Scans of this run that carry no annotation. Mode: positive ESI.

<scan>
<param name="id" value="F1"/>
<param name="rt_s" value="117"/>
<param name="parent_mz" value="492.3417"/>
<mz_array>492.344 475.296 475.199 436.172 435.170 433.273 433.158 419.234 377.089 363.172 321.028 307.108 251.047 230.006 229.002 183.042 165.031 86.097</mz_array>
<intensity_array>1.00 0.10 0.07 0.19 0.04 0.06 0.04 0.05 0.05 0.07 0.02 0.03 0.02 0.02 0.07 0.03 0.02 0.01</intensity_array>
</scan>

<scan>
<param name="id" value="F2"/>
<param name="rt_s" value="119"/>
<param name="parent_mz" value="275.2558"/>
<mz_array>256.964 222.158 214.962 196.914 180.953 136.936 118.919 113.951 107.070 98.982 98.974 89.058</mz_array>
<intensity_array>1.00 0.07 0.16 0.07 0.16 0.14 0.08 0.08 0.07 0.15 0.23 0.19</intensity_array>
</scan>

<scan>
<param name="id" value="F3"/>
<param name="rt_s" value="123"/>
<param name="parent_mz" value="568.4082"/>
<mz_array>568.407 510.355 492.348 184.072</mz_array>
<intensity_array>0.11 1.00 0.05 0.11</intensity_array>
</scan>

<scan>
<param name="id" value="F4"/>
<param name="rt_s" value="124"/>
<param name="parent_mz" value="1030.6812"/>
<mz_array>1019.738 1019.698 532.340 510.355 104.107</mz_array>
<intensity_array>0.17 0.22 0.22 1.00 0.08</intensity_array>
</scan>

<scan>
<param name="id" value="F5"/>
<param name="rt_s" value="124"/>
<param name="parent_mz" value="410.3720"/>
<mz_array>410.375 393.319 393.231 375.252 279.161 261.145 167.033 149.022 115.075 71.087 59.062</mz_array>
<intensity_array>1.00 0.13 0.23 0.06 0.06 0.05 0.11 0.86 0.05 0.05 0.40</intensity_array>
</scan>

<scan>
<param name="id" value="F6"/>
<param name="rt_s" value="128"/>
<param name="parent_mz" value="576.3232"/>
<mz_array>576.324 531.274 411.179 397.201 307.117 263.128 133.065 119.086 88.113</mz_array>
<intensity_array>1.00 0.22 0.02 0.04 0.01 0.03 0.02 0.08 0.27</intensity_array>
</scan>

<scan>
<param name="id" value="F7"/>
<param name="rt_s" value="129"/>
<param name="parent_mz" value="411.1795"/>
<mz_array>411.180 394.227 351.244 351.220 304.703 296.185 262.150 243.099 177.108 150.026 149.023 133.065 127.110 119.087 113.130 89.061</mz_array>
<intensity_array>1.00 0.09 0.05 0.12 0.07 0.12 0.04 0.14 0.05 0.14 0.13 0.88 0.12 0.07 0.04 0.05</intensity_array>
</scan>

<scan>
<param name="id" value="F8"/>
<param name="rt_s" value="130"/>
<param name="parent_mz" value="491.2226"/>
<mz_array>491.222 435.155 434.152 433.164 420.761 379.093 378.109 378.092 377.108 377.085 372.247 323.031 322.029 321.031 177.023 149.025 148.023 147.023</mz_array>
<intensity_array>0.66 1.00 0.29 0.12 0.06 0.81 0.09 0.47 0.05 0.09 0.06 0.41 0.17 0.07 0.04 0.06 0.06 0.19</intensity_array>
</scan>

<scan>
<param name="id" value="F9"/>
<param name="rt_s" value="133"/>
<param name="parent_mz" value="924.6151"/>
<mz_array>924.628 548.333 546.348 531.280 487.285 394.353 377.328 195.122</mz_array>
<intensity_array>0.05 0.05 0.30 0.05 0.07 1.00 0.55 0.27</intensity_array>
</scan>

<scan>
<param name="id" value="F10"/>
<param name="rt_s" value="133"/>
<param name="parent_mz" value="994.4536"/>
<mz_array>994.454 977.425 865.285 546.366 506.245 489.217 433.156 377.093</mz_array>
<intensity_array>0.48 0.12 0.17 0.05 0.34 1.00 0.33 0.21</intensity_array>
</scan>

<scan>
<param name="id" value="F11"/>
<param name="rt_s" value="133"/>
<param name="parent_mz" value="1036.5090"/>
<mz_array>1036.503 548.300 531.272 397.203</mz_array>
<intensity_array>0.43 0.44 1.00 0.05</intensity_array>
</scan>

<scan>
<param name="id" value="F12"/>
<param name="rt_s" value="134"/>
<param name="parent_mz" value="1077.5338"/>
<mz_array>589.326 547.357 546.353 488.283 487.280</mz_array>
<intensity_array>0.25 0.73 1.00 0.04 0.07</intensity_array>
</scan>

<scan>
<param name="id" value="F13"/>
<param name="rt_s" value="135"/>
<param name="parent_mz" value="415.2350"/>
<mz_array>373.230 355.216 331.217 313.205 295.195</mz_array>
<intensity_array>0.08 0.22 0.04 0.46 1.00</intensity_array>
</scan>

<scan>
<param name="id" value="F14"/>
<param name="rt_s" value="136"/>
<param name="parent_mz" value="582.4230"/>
<mz_array>582.423 524.371 184.073</mz_array>
<intensity_array>0.13 1.00 0.24</intensity_array>
</scan>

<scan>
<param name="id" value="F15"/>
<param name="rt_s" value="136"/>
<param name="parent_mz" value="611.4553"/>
<mz_array>611.464 569.442 551.432 524.373 355.216 331.211 313.203 295.193 184.072</mz_array>
<intensity_array>0.32 0.16 1.00 0.59 0.12 0.04 0.40 0.88 0.16</intensity_array>
</scan>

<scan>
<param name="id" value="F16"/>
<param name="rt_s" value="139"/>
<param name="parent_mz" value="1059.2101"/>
<mz_array>1059.225 1055.814 1048.739 1047.737 802.585 797.542 797.054 546.356 538.389 525.378 524.373</mz_array>
<intensity_array>1.00 0.01 0.05 0.05 0.01 0.01 0.01 0.01 0.01 0.01 0.03</intensity_array>
</scan>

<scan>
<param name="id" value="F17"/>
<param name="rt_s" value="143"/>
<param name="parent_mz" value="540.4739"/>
<mz_array>523.420 327.202 177.111 133.086 89.061</mz_array>
<intensity_array>0.18 1.00 0.12 0.24 0.12</intensity_array>
</scan>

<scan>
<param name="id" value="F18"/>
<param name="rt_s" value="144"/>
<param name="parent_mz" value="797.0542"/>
<mz_array>546.353 524.371 506.360 487.280 184.073 104.107</mz_array>
<intensity_array>1.00 0.78 0.08 0.18 0.07 0.06</intensity_array>
</scan>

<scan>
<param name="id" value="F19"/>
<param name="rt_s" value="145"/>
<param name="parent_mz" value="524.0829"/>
<mz_array>506.360 447.287 341.305 258.110 184.073 166.063 125.000 104.108 86.098</mz_array>
<intensity_array>1.00 0.09 0.21 0.10 0.72 0.05 0.12 0.26 0.07</intensity_array>
</scan>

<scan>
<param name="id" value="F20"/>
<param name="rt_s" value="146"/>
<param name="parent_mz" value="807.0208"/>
<mz_array>807.029 545.342 544.852 544.346 543.849 525.370 524.370 507.361 507.298 506.364 184.074 105.112 104.108</mz_array>
<intensity_array>1.00 0.03 0.03 0.02 0.02 0.01 0.23 0.02 0.01 0.02 0.02 0.01 0.04</intensity_array>
</scan>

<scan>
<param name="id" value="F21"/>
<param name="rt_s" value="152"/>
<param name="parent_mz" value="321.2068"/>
<mz_array>172.937 149.024 119.015 98.975</mz_array>
<intensity_array>0.22 0.20 0.55 1.00</intensity_array>
</scan>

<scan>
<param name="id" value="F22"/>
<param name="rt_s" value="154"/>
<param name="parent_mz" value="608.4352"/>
<mz_array>550.386 532.374 184.073</mz_array>
<intensity_array>1.00 0.08 0.27</intensity_array>
</scan>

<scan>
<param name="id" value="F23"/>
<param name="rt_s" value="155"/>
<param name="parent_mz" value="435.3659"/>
<mz_array>435.364 417.336 256.968 239.157 239.145 234.968 229.004 133.089 133.081 89.060</mz_array>
<intensity_array>1.00 0.05 0.16 0.25 0.28 0.04 0.34 0.14 0.09 0.09</intensity_array>
</scan>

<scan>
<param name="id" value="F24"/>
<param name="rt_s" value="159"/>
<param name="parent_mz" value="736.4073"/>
<mz_array>736.411 714.261 706.278 686.440 637.304 600.819 581.231 184.073 100.112 100.074 99.089 83.088</mz_array>
<intensity_array>1.00 0.02 0.01 0.01 0.01 0.01 0.01 0.01 0.09 0.01 0.01 0.01</intensity_array>
</scan>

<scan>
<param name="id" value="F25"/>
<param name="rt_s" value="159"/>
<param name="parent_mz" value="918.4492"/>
<mz_array>918.461 858.584 637.301 600.313 599.813 581.276 581.244 282.284</mz_array>
<intensity_array>1.00 0.04 0.48 0.13 0.08 0.05 0.06 0.03</intensity_array>
</scan>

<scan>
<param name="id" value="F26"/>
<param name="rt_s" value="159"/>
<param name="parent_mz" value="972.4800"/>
<mz_array>972.483 654.332 638.310 637.305 581.243</mz_array>
<intensity_array>0.19 0.31 0.05 1.00 0.17</intensity_array>
</scan>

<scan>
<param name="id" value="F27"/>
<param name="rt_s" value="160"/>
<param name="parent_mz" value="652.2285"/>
<mz_array>635.289 591.815 579.217 184.072</mz_array>
<intensity_array>1.00 0.06 0.05 0.25</intensity_array>
</scan>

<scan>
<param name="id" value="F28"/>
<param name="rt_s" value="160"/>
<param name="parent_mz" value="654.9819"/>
<mz_array>638.308 637.304 582.246 581.242 526.184 525.181 393.087 337.024</mz_array>
<intensity_array>1.00 0.61 0.37 0.41 0.11 0.13 0.05 0.05</intensity_array>
</scan>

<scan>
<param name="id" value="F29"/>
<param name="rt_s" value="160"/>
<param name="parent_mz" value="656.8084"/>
<mz_array>640.315 639.311 637.302 583.248 582.245 581.242 527.185 526.184</mz_array>
<intensity_array>0.07 1.00 0.11 0.45 0.12 0.05 0.10 0.06</intensity_array>
</scan>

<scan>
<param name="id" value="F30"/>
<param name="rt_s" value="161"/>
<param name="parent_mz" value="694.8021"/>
<mz_array>694.798 686.778 686.289 665.285 656.273 654.325 638.288 637.350 637.305 614.489 581.244 579.529 525.191 525.172 393.098 59.062</mz_array>
<intensity_array>0.79 0.04 0.43 0.04 0.21 0.04 0.04 0.10 1.00 0.08 0.48 0.19 0.07 0.05 0.04 0.13</intensity_array>
</scan>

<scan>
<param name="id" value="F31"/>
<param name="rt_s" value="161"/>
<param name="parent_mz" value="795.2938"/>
<mz_array>795.295 753.280 735.271 637.302</mz_array>
<intensity_array>0.10 0.32 1.00 0.06</intensity_array>
</scan>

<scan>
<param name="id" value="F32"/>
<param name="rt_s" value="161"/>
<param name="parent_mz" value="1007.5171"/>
<mz_array>1007.512 990.670 990.619 947.511 945.503 737.296 735.273 725.395 724.408 654.328 638.304 637.303 581.229 369.297 354.330</mz_array>
<intensity_array>0.14 0.05 0.05 0.14 0.05 0.06 0.06 0.06 0.73 0.25 0.07 1.00 0.07 0.05 0.05</intensity_array>
</scan>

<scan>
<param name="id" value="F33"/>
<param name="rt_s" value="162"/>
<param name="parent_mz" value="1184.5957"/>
<mz_array>1184.598 637.305 548.302 531.275 397.203</mz_array>
<intensity_array>0.49 0.11 0.10 1.00 0.05</intensity_array>
</scan>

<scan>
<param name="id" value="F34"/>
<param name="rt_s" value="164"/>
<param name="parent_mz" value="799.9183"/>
<mz_array>799.918 791.899 791.403 781.573 781.542 740.266 702.542 679.423 677.438 676.269 665.303 665.287 659.286 656.281 638.313 637.304 581.239 525.179</mz_array>
<intensity_array>1.00 0.06 0.61 0.06 0.04 0.21 0.07 0.04 0.05 0.05 0.05 0.12 0.40 0.31 0.16 0.64 0.26 0.09</intensity_array>
</scan>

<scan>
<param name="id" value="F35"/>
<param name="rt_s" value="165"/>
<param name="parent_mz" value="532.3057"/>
<mz_array>473.299 412.184 398.204 397.200 308.121 307.118 264.130 263.127 134.068 133.065 120.089 119.085</mz_array>
<intensity_array>0.06 0.12 0.19 0.07 0.06 0.06 0.09 0.12 0.06 0.18 0.39 1.00</intensity_array>
</scan>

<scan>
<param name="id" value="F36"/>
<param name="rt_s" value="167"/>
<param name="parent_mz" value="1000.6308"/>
<mz_array>1000.634 660.296 654.337 637.302 581.251 525.180 393.087 364.343 347.317 151.097</mz_array>
<intensity_array>0.53 0.04 0.06 0.16 0.19 0.11 0.05 1.00 0.51 0.49</intensity_array>
</scan>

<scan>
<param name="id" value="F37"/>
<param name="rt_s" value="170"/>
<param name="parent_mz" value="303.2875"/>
<mz_array>303.287 268.205 183.030 138.968 107.073 98.974 88.113</mz_array>
<intensity_array>0.25 0.23 0.57 1.00 0.15 0.28 0.27</intensity_array>
</scan>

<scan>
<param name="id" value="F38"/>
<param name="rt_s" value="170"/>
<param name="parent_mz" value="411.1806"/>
<mz_array>411.176 394.236 394.219 201.045 168.035 167.032 150.035 150.026 149.026 133.065 127.040 67.059 59.065</mz_array>
<intensity_array>0.88 0.07 0.07 0.21 0.14 0.05 0.09 0.24 1.00 0.77 0.12 0.12 0.18</intensity_array>
</scan>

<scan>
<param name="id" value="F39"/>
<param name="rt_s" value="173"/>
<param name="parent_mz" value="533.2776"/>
<mz_array>533.279 474.305 413.184 412.192 399.211 398.206 397.202 309.115 308.116 265.132 264.133 263.129 236.153 134.068 133.065 121.093 120.089 119.086</mz_array>
<intensity_array>1.00 0.04 0.06 0.03 0.05 0.03 0.03 0.02 0.02 0.03 0.05 0.02 0.02 0.03 0.04 0.03 0.17 0.29</intensity_array>
</scan>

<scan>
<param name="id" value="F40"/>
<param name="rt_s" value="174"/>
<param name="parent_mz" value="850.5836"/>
<mz_array>832.555 814.572 548.301 531.273 320.316 303.290 184.070 119.087</mz_array>
<intensity_array>0.10 0.08 0.12 1.00 0.21 0.07 0.06 0.10</intensity_array>
</scan>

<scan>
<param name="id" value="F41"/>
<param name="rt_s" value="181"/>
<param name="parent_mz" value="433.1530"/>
<mz_array>433.153 416.271 416.224 416.212 379.316 377.088 373.237 335.182 321.056 321.026 279.119 271.207 244.991 223.050 215.139 147.120 136.080 135.078</mz_array>
<intensity_array>1.00 0.16 0.10 0.04 0.04 0.16 0.23 0.06 0.05 0.04 0.09 0.03 0.05 0.12 0.06 0.04 0.05 0.04</intensity_array>
</scan>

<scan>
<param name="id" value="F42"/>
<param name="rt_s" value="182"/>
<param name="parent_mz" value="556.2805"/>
<mz_array>539.254 539.153 483.194 373.101 372.104 371.102 357.067 356.076 355.070 231.077 225.061 223.064 159.079</mz_array>
<intensity_array>1.00 0.05 0.08 0.34 0.07 0.15 0.23 0.06 0.11 0.06 0.07 0.07 0.22</intensity_array>
</scan>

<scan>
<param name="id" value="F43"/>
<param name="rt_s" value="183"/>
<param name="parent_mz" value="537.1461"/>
<mz_array>481.157 477.244 435.165 403.204 388.948 372.936 371.094 330.949 281.047 269.139</mz_array>
<intensity_array>0.14 0.09 0.04 1.00 0.17 0.12 0.12 0.08 0.18 0.64</intensity_array>
</scan>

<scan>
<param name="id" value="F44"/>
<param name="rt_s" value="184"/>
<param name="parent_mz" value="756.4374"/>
<mz_array>756.428 674.063 669.337 659.504 367.344 199.168 184.077 88.115</mz_array>
<intensity_array>1.00 0.06 0.02 0.02 0.01 0.04 0.02 0.08</intensity_array>
</scan>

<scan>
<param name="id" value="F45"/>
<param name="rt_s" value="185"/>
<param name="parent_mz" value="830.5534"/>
<mz_array>830.555 812.545 794.540 770.564 548.309 531.278 263.134 184.073 119.088</mz_array>
<intensity_array>1.00 0.16 0.08 0.01 0.03 0.22 0.01 0.12 0.01</intensity_array>
</scan>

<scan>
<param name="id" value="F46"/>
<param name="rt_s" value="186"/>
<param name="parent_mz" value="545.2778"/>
<mz_array>545.280 485.301 435.167 425.255 397.204 379.108 229.002 183.041</mz_array>
<intensity_array>0.51 0.05 1.00 0.12 0.05 0.14 0.34 0.13</intensity_array>
</scan>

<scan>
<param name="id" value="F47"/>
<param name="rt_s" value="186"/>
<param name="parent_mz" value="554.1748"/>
<mz_array>554.170 537.158 519.143 420.190 371.103 355.068 299.066 297.080 285.009 281.049 266.999 223.064 207.033 185.079 184.077</mz_array>
<intensity_array>0.15 0.11 0.10 0.08 1.00 0.72 0.05 0.07 0.06 0.23 0.10 0.27 0.07 0.06 0.04</intensity_array>
</scan>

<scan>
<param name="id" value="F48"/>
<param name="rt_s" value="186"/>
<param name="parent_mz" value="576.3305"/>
<mz_array>576.331 559.399 531.271 397.201 263.128 133.063 119.086</mz_array>
<intensity_array>0.45 0.07 1.00 0.10 0.11 0.06 0.28</intensity_array>
</scan>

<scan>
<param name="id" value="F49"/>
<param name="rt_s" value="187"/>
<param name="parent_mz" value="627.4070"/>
<mz_array>627.407 610.394 567.239 523.204 521.206 219.174</mz_array>
<intensity_array>0.62 0.13 0.04 0.10 0.13 1.00</intensity_array>
</scan>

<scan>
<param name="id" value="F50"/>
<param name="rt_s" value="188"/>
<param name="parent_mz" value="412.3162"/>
<mz_array>412.314 395.355 395.303 395.232 377.347 352.312 351.308 275.258 149.023 107.070 89.060</mz_array>
<intensity_array>0.28 0.04 0.15 0.08 0.07 1.00 0.15 0.91 0.07 0.07 0.05</intensity_array>
</scan>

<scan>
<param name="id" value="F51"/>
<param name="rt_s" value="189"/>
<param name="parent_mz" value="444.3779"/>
<mz_array>444.377 402.256 384.253 342.240 341.237 328.221 327.218 324.230 323.226 315.180 310.209</mz_array>
<intensity_array>0.11 0.12 0.43 0.43 0.13 0.06 0.04 1.00 0.24 0.04 0.12</intensity_array>
</scan>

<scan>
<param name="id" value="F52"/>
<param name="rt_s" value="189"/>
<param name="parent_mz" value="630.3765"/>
<mz_array>630.378 613.380 613.360 582.341 565.077 531.273 466.270 457.787 363.915 356.068 346.210 345.224 219.174 184.071 119.087 100.110</mz_array>
<intensity_array>1.00 0.09 0.07 0.19 0.09 0.33 0.08 0.12 0.07 0.02 0.04 0.04 0.03 0.05 0.10 0.05</intensity_array>
</scan>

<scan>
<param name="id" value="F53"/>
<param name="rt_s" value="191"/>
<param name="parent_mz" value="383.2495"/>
<mz_array>383.252 341.237 323.226</mz_array>
<intensity_array>0.73 0.49 1.00</intensity_array>
</scan>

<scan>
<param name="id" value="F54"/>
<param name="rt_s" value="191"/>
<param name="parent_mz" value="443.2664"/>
<mz_array>443.267 401.259 383.246 341.236 327.220 323.226 309.210</mz_array>
<intensity_array>0.40 0.07 0.29 0.43 0.17 1.00 0.42</intensity_array>
</scan>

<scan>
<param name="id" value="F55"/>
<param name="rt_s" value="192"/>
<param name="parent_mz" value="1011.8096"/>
<mz_array>1011.811 727.538 685.527 667.518 653.502 309.210</mz_array>
<intensity_array>0.95 0.15 0.05 1.00 0.04 0.05</intensity_array>
</scan>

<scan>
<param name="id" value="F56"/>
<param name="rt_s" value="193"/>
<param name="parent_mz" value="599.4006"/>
<mz_array>599.405 582.376 539.391 526.329 221.180 220.178 219.175</mz_array>
<intensity_array>1.00 0.12 0.04 0.06 0.32 0.79 0.70</intensity_array>
</scan>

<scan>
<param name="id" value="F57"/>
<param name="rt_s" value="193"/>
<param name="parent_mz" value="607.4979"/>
<mz_array>607.495 589.446 478.324 359.264 341.235 323.225</mz_array>
<intensity_array>1.00 0.06 0.08 0.04 0.33 0.88</intensity_array>
</scan>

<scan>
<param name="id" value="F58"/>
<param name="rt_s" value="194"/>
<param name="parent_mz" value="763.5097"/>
<mz_array>763.517 727.541 671.525 667.539 667.508 653.503 635.491 475.296 419.225 401.257 383.247 327.221 309.211</mz_array>
<intensity_array>1.00 0.22 0.01 0.01 0.02 0.12 0.09 0.02 0.05 0.07 0.06 0.05 0.09</intensity_array>
</scan>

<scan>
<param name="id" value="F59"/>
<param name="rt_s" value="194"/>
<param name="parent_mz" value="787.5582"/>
<mz_array>787.558 727.540 667.521 653.502 635.488 461.275 443.268 401.257 383.248 327.219 309.210</mz_array>
<intensity_array>1.00 0.42 0.22 0.09 0.07 0.04 0.93 0.07 0.12 0.06 0.20</intensity_array>
</scan>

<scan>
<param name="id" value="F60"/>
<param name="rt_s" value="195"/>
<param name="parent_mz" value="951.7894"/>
<mz_array>951.788 891.762 685.525 667.518 607.493</mz_array>
<intensity_array>0.24 0.05 0.05 1.00 0.11</intensity_array>
</scan>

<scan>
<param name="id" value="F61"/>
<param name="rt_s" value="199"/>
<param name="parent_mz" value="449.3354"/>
<mz_array>449.335 431.337 407.266 393.062 389.269 389.246 372.099 367.281 296.222 59.064</mz_array>
<intensity_array>1.00 0.09 0.09 0.23 0.09 0.27 0.06 0.17 0.05 0.92</intensity_array>
</scan>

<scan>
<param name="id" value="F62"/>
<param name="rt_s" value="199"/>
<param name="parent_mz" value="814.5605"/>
<mz_array>814.554 796.547 778.538 646.405 184.073</mz_array>
<intensity_array>0.98 1.00 0.76 0.22 0.26</intensity_array>
</scan>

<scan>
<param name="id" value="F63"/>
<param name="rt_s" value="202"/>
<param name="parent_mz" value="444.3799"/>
<mz_array>444.380 427.375 427.344 427.316 409.289 402.267 347.330 342.241 328.224 324.227 323.956 323.222 315.177 310.213 309.204 185.111 102.126 59.063</mz_array>
<intensity_array>1.00 0.04 0.02 0.03 0.05 0.03 0.03 0.06 0.04 0.17 0.05 0.07 0.05 0.14 0.03 0.03 0.02 0.51</intensity_array>
</scan>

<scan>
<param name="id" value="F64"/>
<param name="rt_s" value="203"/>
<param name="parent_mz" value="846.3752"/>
<mz_array>846.374 829.344 828.575 828.548 828.517 551.237 279.121 184.073</mz_array>
<intensity_array>0.64 1.00 0.04 0.05 0.05 0.15 0.05 0.09</intensity_array>
</scan>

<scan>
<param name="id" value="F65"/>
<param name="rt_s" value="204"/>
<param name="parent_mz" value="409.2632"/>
<mz_array>409.258 392.290 367.254 351.310 349.239 280.160 279.156 262.141 261.150 222.176 168.038 167.034 150.026 149.023 113.131</mz_array>
<intensity_array>0.52 0.86 0.14 0.06 0.32 0.12 0.10 0.05 0.05 0.04 0.08 0.18 0.57 1.00 0.08</intensity_array>
</scan>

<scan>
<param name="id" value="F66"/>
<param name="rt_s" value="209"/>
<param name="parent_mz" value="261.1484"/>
<mz_array>178.056 160.033 159.999 159.972 159.048 159.033 158.995 141.009 140.003 99.980 98.976</mz_array>
<intensity_array>0.07 0.12 0.31 0.06 0.06 0.09 0.22 0.21 0.35 0.38 1.00</intensity_array>
</scan>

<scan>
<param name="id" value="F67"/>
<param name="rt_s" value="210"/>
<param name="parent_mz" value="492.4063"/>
<mz_array>492.407 475.296 419.234 363.171 307.112 251.046 102.129</mz_array>
<intensity_array>0.32 0.57 0.23 0.35 0.20 0.12 1.00</intensity_array>
</scan>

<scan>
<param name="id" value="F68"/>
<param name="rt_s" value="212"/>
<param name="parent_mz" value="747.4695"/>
<mz_array>747.465 730.448 729.522 674.383 618.315 600.298 562.257 544.239 506.191 438.205 414.274 413.266 382.140 294.108 276.097 184.074 177.091</mz_array>
<intensity_array>0.39 0.20 0.25 0.39 1.00 0.05 0.38 0.05 0.34 0.11 0.06 0.06 0.06 0.04 0.13 0.06 0.11</intensity_array>
</scan>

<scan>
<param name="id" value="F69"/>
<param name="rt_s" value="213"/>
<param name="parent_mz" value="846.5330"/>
<mz_array>846.535 828.531 810.508 786.523 184.073</mz_array>
<intensity_array>1.00 0.15 0.01 0.01 0.12</intensity_array>
</scan>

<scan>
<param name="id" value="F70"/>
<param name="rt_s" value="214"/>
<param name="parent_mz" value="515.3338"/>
<mz_array>515.331 513.682 471.369 471.340 455.295 453.330 389.297 295.029 231.096 125.108</mz_array>
<intensity_array>1.00 0.05 0.04 0.23 0.01 0.15 0.01 0.03 0.05 0.01</intensity_array>
</scan>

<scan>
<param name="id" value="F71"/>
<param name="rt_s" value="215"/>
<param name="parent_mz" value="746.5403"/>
<mz_array>746.540 728.522 413.260 184.074 177.089</mz_array>
<intensity_array>1.00 0.97 0.07 0.21 0.05</intensity_array>
</scan>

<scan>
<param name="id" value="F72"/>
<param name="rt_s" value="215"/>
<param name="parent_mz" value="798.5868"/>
<mz_array>780.551 391.283 279.157 184.072 167.033 149.023</mz_array>
<intensity_array>0.25 1.00 0.09 0.06 0.06 0.17</intensity_array>
</scan>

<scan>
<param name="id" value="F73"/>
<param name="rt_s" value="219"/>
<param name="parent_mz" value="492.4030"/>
<mz_array>492.404 475.296 419.235 363.174 307.109 251.047 102.128</mz_array>
<intensity_array>0.36 0.40 0.20 0.25 0.11 0.09 1.00</intensity_array>
</scan>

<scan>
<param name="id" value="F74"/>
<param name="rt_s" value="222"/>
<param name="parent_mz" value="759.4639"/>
<mz_array>759.467 742.441 697.257 686.394 686.369 630.322 564.352 524.273 468.216 401.196 346.173 306.108 260.167 220.097 219.175 217.158</mz_array>
<intensity_array>1.00 0.05 0.02 0.05 0.07 0.07 0.04 0.40 0.15 0.08 0.03 0.08 0.04 0.06 0.43 0.10</intensity_array>
</scan>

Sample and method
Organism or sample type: Rattus norvegicus
Material: plasma
Genotype: low capacity runner
Treatment: ad libitum feeding
Feeding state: Fast
Method: reversed phase LC-QTOF
Time: 52 weeks of diet
Project: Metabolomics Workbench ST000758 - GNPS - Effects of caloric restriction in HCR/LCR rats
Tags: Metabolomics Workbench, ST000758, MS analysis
